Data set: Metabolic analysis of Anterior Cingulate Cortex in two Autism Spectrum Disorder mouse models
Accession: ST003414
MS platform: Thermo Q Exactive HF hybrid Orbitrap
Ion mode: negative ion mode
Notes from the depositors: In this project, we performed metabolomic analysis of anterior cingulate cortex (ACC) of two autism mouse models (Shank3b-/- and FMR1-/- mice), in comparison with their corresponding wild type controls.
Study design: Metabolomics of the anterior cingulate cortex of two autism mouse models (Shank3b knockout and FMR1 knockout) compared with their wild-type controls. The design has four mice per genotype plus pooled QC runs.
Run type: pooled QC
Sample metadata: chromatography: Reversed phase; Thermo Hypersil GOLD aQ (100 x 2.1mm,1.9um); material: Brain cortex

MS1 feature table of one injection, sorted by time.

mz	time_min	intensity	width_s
218.0159	1.13	2.9e5	2
192.0185	1.13	2.3e5	4
159.0111	1.13	2.3e5	2
236.0238	1.13	2.2e5	3
243.0627	1.13	2.0e5	3
250.9508	1.13	2.0e5	3
304.0616	1.13	1.8e5	4
389.9541	1.14	1.2e6	3
434.0717	1.14	1.2e6	3
344.9171	1.14	9.4e5	3
269.9164	1.14	8.7e5	3
407.0277	1.14	7.7e5	3
332.0315	1.14	7.0e5	2
304.9827	1.14	5.7e5	2
306.9407	1.14	5.5e5	3
447.9599	1.14	5.2e5	3
154.9659	1.14	5.0e5	3
210.9922	1.14	4.8e5	3
406.0071	1.14	4.7e5	2
272.0090	1.14	4.6e5	2
345.9149	1.14	3.7e5	4
266.9221	1.14	3.4e5	3
311.0031	1.14	3.2e5	5
272.0006	1.14	3.1e5	3
470.0591	1.14	2.8e5	2
405.0095	1.14	2.7e5	2
182.9976	1.14	2.5e5	2
391.0334	1.14	2.3e5	3
316.0482	1.14	2.0e5	3
336.0168	1.14	1.9e5	3
318.0949	1.14	1.9e5	3
319.0445	1.15	1.1e6	4
429.0214	1.15	9.7e5	3
178.8850	1.15	9.4e5	3
330.0450	1.15	8.9e5	3
213.9089	1.15	8.7e5	4
308.0061	1.15	8.4e5	3
366.0214	1.15	7.8e5	3
328.9361	1.15	7.5e5	3
197.8954	1.15	5.9e5	3
